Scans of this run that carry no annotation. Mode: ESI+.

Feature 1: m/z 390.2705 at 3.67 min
strong (>30%): 322.264 336.280
medium (5-30%): 105.041 120.076 149.000 323.266 337.283 358.242 359.249 360.240 372.259
weak (<5%): 88.044 102.063 145.030 225.026 354.294 388.351

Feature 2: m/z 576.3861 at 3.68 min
strong (>30%): 428.272 576.386
medium (5-30%): 306.193 429.275 460.299 461.302 544.358 545.362
weak (<5%): 307.197 348.207 400.275 416.308 430.278 546.366

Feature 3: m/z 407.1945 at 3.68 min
strong (>30%): 105.005 105.041
medium (5-30%): 106.008 106.045 225.075 251.093 303.127 304.129 329.146 407.194
weak (<5%): 77.006 103.025 252.097

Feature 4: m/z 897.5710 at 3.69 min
strong (>30%): 897.571
medium (5-30%): 576.386 894.470 895.474
weak (<5%): 156.079 397.298 480.242 516.225 577.388 671.397 672.402 751.425 766.476 767.481 779.402 780.411 784.488 785.488

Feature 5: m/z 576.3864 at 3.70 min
strong (>30%): 428.272 576.386
medium (5-30%): 306.194 429.275 460.299 544.359 545.362
weak (<5%): 307.197 348.206 400.277 416.307 430.278 461.302 546.365 574.368

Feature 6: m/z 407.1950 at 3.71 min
strong (>30%): 105.005 105.041
medium (5-30%): 106.008 106.045 225.076 251.092 303.128 304.132 329.144 407.194
weak (<5%): 103.025

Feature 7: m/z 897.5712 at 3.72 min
strong (>30%): 897.571
medium (5-30%): 576.385 894.467 895.472
weak (<5%): 480.243 577.387 671.400 672.405 722.488 751.419 766.474 767.484 779.404 780.405 784.483 785.487

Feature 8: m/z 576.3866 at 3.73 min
strong (>30%): 428.272 576.386
medium (5-30%): 306.194 429.276 460.299 461.304 544.359 545.363
weak (<5%): 307.196 348.206 400.276 416.309 430.280 546.366 574.371

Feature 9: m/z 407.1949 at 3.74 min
strong (>30%): 105.005 105.042
medium (5-30%): 106.008 106.045 225.074 251.092 252.094 303.127 329.142 407.194
weak (<5%): 103.026 304.129 352.137

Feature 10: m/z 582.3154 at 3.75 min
strong (>30%): 582.315
medium (5-30%): 105.042
weak (<5%): 106.044 117.043 244.099 245.105 350.186 422.225 478.254 479.256 519.197 519.232 547.371 579.355 579.393 580.359 580.399 580.436

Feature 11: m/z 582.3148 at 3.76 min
strong (>30%): 582.314
medium (5-30%): 105.042
weak (<5%): 106.045 117.044 158.059 244.092 245.102 348.170 350.187 422.222 423.229 430.279 463.314 478.249 479.251 579.352 579.395 580.433

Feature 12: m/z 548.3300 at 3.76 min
strong (>30%): 548.330
medium (5-30%): 179.086 224.148 478.249 479.253 486.369 487.374
weak (<5%): 105.042 117.041 151.089 153.030 178.101 337.238 372.243 412.256 480.260 488.375 546.424

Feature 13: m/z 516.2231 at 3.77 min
strong (>30%): 195.044 308.165 480.245 482.244
medium (5-30%): 105.042 120.076 272.186 309.168 310.159 444.267 453.388 481.247 514.398
weak (<5%): 196.048 452.390 454.394 483.243 498.220

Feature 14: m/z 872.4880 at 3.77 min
strong (>30%): 156.081 243.155 397.299 582.356 630.319 774.225 870.226 872.489
medium (5-30%): 128.081 180.028 182.096 213.142 340.185 398.303 446.215 775.229 776.226 834.249

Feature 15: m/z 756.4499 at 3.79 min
strong (>30%): 211.127 324.218 437.307
medium (5-30%): 126.030 142.062 196.114 212.129 274.130 325.222 438.310 628.407 629.410
weak (<5%): 98.031 195.130 326.225

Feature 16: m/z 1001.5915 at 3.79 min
strong (>30%): 1001.592
weak (<5%): 509.279 509.782 576.384

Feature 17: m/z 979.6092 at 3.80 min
strong (>30%): 224.148 337.239
medium (5-30%): 225.151 324.219 338.242 547.384
weak (<5%): 437.308

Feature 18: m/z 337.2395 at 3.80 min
strong (>30%): 224.149
medium (5-30%): 81.038 95.056 97.035 107.057 121.075 139.087 196.151 197.155 225.152 256.248 277.204
weak (<5%): 93.042 105.040 109.075 111.089 114.063 337.241

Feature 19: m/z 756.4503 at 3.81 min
strong (>30%): 211.127 324.218 437.307
medium (5-30%): 98.031 126.029 142.063 196.115 212.130 274.132 325.221 438.310 628.406 629.410
weak (<5%): 86.065 195.131

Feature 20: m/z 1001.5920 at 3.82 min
strong (>30%): 1001.591
weak (<5%): 509.270

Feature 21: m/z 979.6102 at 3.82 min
strong (>30%): 224.148 337.240
medium (5-30%): 225.152 324.219 338.243
weak (<5%): 437.308 547.385

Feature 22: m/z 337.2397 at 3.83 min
strong (>30%): 196.151 224.148
medium (5-30%): 69.036 81.038 93.039 95.057 97.072 105.043 121.074 123.091 133.073 135.093 139.088 225.149 256.250 277.203 335.230 337.242

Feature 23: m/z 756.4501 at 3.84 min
strong (>30%): 211.127 324.219 437.307
medium (5-30%): 126.030 142.062 196.115 212.131 274.131 325.222 438.310 628.406
weak (<5%): 86.066 98.031 195.131 629.410

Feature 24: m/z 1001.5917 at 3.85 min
strong (>30%): 1001.592
weak (<5%): 224.147 337.241 509.280

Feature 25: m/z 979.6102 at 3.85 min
strong (>30%): 224.149 337.240
medium (5-30%): 225.152 324.218 338.243 547.383
weak (<5%): 437.308

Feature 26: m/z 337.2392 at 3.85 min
strong (>30%): 224.149
medium (5-30%): 81.039 91.023 95.057 109.074 111.090 121.076 123.057 139.088 140.088 196.151 225.152 256.248
weak (<5%): 83.055 93.042 135.093 257.249 335.234

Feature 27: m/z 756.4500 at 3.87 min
strong (>30%): 211.127 324.219 437.308
medium (5-30%): 126.029 142.062 196.115 274.131 307.212 325.222 438.310 628.407 629.410
weak (<5%): 86.065 98.030 195.131 212.131 439.314

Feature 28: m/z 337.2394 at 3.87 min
strong (>30%): 224.148
medium (5-30%): 69.035 81.037 83.056 95.055 97.037 105.042 111.089 121.074 123.091 139.088 196.151 225.154 256.249 277.204 296.318
weak (<5%): 133.077 203.160

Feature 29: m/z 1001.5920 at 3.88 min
strong (>30%): 337.239 1001.591
medium (5-30%): 224.148 338.244 547.378
weak (<5%): 225.152 324.216 402.291 437.307 514.209 660.469

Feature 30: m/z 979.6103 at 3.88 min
strong (>30%): 224.149 337.239
medium (5-30%): 225.152 338.242 437.306 547.383
weak (<5%): 324.218

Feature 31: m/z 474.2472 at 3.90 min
strong (>30%): 402.291
medium (5-30%): 370.243 403.295 438.269 440.269
weak (<5%): 439.273

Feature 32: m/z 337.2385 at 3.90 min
strong (>30%): 224.148
medium (5-30%): 93.040 95.056 97.035 105.041 111.088 121.075 123.090 135.093 139.088 147.094 196.154 225.151 256.250
weak (<5%): 91.028 119.057 140.094 337.238

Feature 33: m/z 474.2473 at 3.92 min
strong (>30%): 402.292 438.269 440.267
medium (5-30%): 370.244 403.295 439.273

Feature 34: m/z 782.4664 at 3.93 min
strong (>30%): 324.219 437.306
medium (5-30%): 126.029 142.061 196.115 211.127 274.130 325.220 329.146 438.270 438.307 439.275 628.406 629.408
weak (<5%): 305.175 440.270 474.245 630.413

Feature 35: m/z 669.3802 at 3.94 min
strong (>30%): 114.064 142.062 324.219 515.322
medium (5-30%): 143.065 164.087 192.082 195.131 196.115 211.127 220.080 255.156 305.173 325.222 402.232 403.237 516.322 667.502

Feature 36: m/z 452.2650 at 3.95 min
strong (>30%): 384.259 398.276
medium (5-30%): 120.076 348.281 362.298 385.263 386.257 399.279 400.274 416.287 420.237 422.234
weak (<5%): 88.045 102.063 349.285 387.260 434.254 452.265

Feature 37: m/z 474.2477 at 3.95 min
strong (>30%): 402.292 438.269 440.267
medium (5-30%): 403.295 439.273
weak (<5%): 441.270

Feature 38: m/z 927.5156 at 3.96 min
strong (>30%): 438.270 440.268
medium (5-30%): 402.292 439.273 441.270 474.247 475.250 476.244
weak (<5%): 403.296 477.248

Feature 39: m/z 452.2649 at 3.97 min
strong (>30%): 384.259 398.276
medium (5-30%): 120.076 348.282 385.263 386.257 399.278 400.274 416.287 420.238 422.235
weak (<5%): 88.045 102.063 349.285 362.298 387.261 434.254 452.265

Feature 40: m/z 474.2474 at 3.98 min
strong (>30%): 402.291 438.270 440.267
medium (5-30%): 403.295 439.273
weak (<5%): 441.270

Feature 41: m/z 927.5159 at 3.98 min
strong (>30%): 438.270 440.268
medium (5-30%): 402.292 439.273 441.270 474.247 475.251 476.244

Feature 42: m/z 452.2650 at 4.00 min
strong (>30%): 384.260 398.276
medium (5-30%): 120.076 348.282 385.263 386.257 399.279 400.273 416.287 420.237 422.235
weak (<5%): 88.045 102.063 362.299 387.261 434.254 452.264

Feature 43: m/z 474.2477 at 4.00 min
strong (>30%): 402.292 438.269 440.267
medium (5-30%): 403.295 439.273
weak (<5%): 441.270

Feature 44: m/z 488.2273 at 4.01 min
strong (>30%): 370.243
medium (5-30%): 334.265 371.246 372.241 452.249
weak (<5%): 373.244 453.253 454.247

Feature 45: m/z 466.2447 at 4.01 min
strong (>30%): 370.243 372.241 398.240
medium (5-30%): 102.063 162.091 334.265 371.247 399.241 400.237 406.221 408.218 434.216
weak (<5%): 144.078 362.263 373.244 407.224 436.216

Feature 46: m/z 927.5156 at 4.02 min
strong (>30%): 438.270 440.268
medium (5-30%): 439.273 441.271 474.248 475.251 476.245
weak (<5%): 402.292 477.248

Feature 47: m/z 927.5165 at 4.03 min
strong (>30%): 438.270 440.268
medium (5-30%): 439.273 441.271 474.247 475.251 476.245
weak (<5%): 402.293

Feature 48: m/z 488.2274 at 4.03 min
strong (>30%): 370.244
medium (5-30%): 334.265 371.247 372.241 373.243 452.250
weak (<5%): 453.253 454.248

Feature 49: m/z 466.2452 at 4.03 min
strong (>30%): 370.243 398.240
medium (5-30%): 162.091 334.265 371.246 372.241 399.241 400.237 406.222 408.219 434.215
weak (<5%): 102.063 144.078 361.190 362.261 373.245 436.216

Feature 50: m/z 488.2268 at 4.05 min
strong (>30%): 370.243
medium (5-30%): 334.265 371.247 372.241 452.249
weak (<5%): 373.245 453.252 454.247

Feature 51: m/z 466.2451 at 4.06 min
strong (>30%): 370.243 398.239
medium (5-30%): 162.091 334.265 371.247 372.241 399.241 400.235 406.221 408.218 434.216
weak (<5%): 102.063 295.121 373.244 407.225 436.215

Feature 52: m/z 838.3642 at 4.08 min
strong (>30%): 326.029 328.027 368.042 370.040 396.074 398.072 495.145 497.144 523.177 525.176 622.249 624.247 650.280 652.279
medium (5-30%): 190.067 260.115 354.025 481.129

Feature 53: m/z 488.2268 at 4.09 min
strong (>30%): 370.243 385.192
medium (5-30%): 120.076 130.062 201.070 334.265 371.247 372.241 382.244 386.196 418.223 419.225 420.219 432.239 434.236 452.249 485.109 486.108

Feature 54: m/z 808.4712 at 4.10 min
strong (>30%): 328.028 467.270 495.266 580.319 808.471
medium (5-30%): 116.044 318.178 326.029 389.145 398.072 496.267 525.176 581.323 582.326 610.330 652.274 693.404 695.389

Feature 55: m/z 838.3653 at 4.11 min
strong (>30%): 326.029 328.027 368.041 370.040 396.074 398.073 495.146 497.144 523.178 525.176 622.248 624.247 650.280 652.279
medium (5-30%): 190.067 260.115 354.026 481.130

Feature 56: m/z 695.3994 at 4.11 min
strong (>30%): 695.399
medium (5-30%): 439.226
weak (<5%): 265.128 279.146 440.229 441.231 521.307 522.312

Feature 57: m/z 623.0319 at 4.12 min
strong (>30%): 477.985 540.004 623.031
medium (5-30%): 289.932 331.945 351.951 393.964 413.971 415.967 455.983 475.990 541.007 558.015
weak (<5%): 353.947 395.962 457.981

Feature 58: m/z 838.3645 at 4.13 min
strong (>30%): 326.029 328.027 368.042 370.040 396.074 398.072 495.146 497.144 523.178 525.176 622.249 624.246 650.280 652.279
medium (5-30%): 260.115 354.025 481.130 483.128

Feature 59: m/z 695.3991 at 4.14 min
strong (>30%): 695.399
medium (5-30%): 439.225
weak (<5%): 265.128 279.145 280.149 440.230 441.232 521.311 522.309

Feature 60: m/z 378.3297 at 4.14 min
strong (>30%): 83.053 95.056 100.083 105.042 109.074 119.059 154.100 155.085 236.186 254.199 378.329
medium (5-30%): 81.038 121.075 123.090 137.072 163.080 238.200 250.202

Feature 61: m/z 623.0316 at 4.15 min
strong (>30%): 477.985 540.004 623.032
medium (5-30%): 289.932 331.945 351.953 393.963 413.971 415.966 455.983 457.979 475.991 541.008 558.015
weak (<5%): 290.916 353.948 373.957 559.018

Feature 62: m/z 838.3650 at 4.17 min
strong (>30%): 326.029 328.027 354.025 368.042 370.040 396.074 398.073 481.131 483.128 495.146 497.144 523.178 525.176 622.248 624.247 650.281 652.279
medium (5-30%): 356.023

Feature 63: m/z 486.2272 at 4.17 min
strong (>30%): 120.076 382.243 418.221 420.219 432.238
medium (5-30%): 102.062 383.247 384.242 396.259 419.225 421.221 433.242 434.236 450.247 454.199 456.196 468.215 470.211

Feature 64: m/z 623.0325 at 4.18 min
strong (>30%): 477.985 540.004 623.031
medium (5-30%): 331.943 351.951 393.964 413.971 415.966 455.983 475.989 541.007 558.015
weak (<5%): 289.933 457.978

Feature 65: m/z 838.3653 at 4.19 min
strong (>30%): 156.080 326.029 328.028 354.026 368.042 370.040 396.074 398.073 481.130 483.129 495.146 497.144 523.179 525.177 622.248 624.248 650.281 652.279

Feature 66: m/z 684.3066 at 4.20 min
strong (>30%): 164.086 190.068 260.115 326.029 328.027 340.046 354.026 356.023 368.042 370.040 396.074 495.145 497.145
medium (5-30%): 247.106 342.044 398.072 481.130 650.279

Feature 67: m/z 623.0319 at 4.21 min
strong (>30%): 477.986 540.004 623.032
medium (5-30%): 289.932 331.945 351.952 393.965 413.972 415.966 455.983 457.979 475.990 541.008 558.016
weak (<5%): 269.925 353.949 373.957 504.367

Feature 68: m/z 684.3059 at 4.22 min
strong (>30%): 164.086 190.069 260.114 326.029 328.026 340.046 354.026 356.024 368.041 370.040 396.073 398.072 495.146 497.144 650.278
medium (5-30%): 250.993 481.131 483.126

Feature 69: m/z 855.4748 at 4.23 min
strong (>30%): 778.421 855.475
medium (5-30%): 439.225 779.424
weak (<5%): 339.254 440.229 622.341 736.372 742.266 780.427

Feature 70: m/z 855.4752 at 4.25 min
strong (>30%): 855.475
medium (5-30%): 439.225 778.421 779.424
weak (<5%): 440.230 622.339 681.385 736.373 742.261 780.426

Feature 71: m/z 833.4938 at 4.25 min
strong (>30%): 111.017 143.047 326.029 368.041 370.040 396.074 495.145 523.178 622.248 650.281
medium (5-30%): 175.076 243.144 328.027 354.025 398.072 481.130 497.144 525.176

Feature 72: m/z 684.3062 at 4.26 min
strong (>30%): 164.086 190.068 260.114 326.029 328.027 340.044 354.026 356.023 368.041 370.038 396.075 398.072 495.146 497.143 681.377
medium (5-30%): 247.107 622.247 650.279

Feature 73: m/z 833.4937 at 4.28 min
strong (>30%): 111.016 143.047
medium (5-30%): 75.011 99.015 115.048 137.108 175.076 207.121 225.133 243.144 326.028 368.041 370.039 396.074 495.146 523.178 622.248 650.280

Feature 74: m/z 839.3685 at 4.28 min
strong (>30%): 156.080 326.029 328.027 354.025 356.024 368.041 370.040 396.074 398.072 483.128 495.145 497.144 523.178 525.175 622.248 624.247 650.279 652.278

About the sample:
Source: Moorena bouillonii
Mass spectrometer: impact HD
Study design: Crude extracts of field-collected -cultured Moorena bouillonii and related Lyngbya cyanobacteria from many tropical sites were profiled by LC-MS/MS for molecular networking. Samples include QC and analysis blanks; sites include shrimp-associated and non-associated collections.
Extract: dichloromethane-methanol (2:1)
Material: cyanobacterial biomass
Setting: Guam
Shrimp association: shrimp
Latitude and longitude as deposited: 13.32 N, 144.65 E
Dataset: Moorena bouillonii extracts
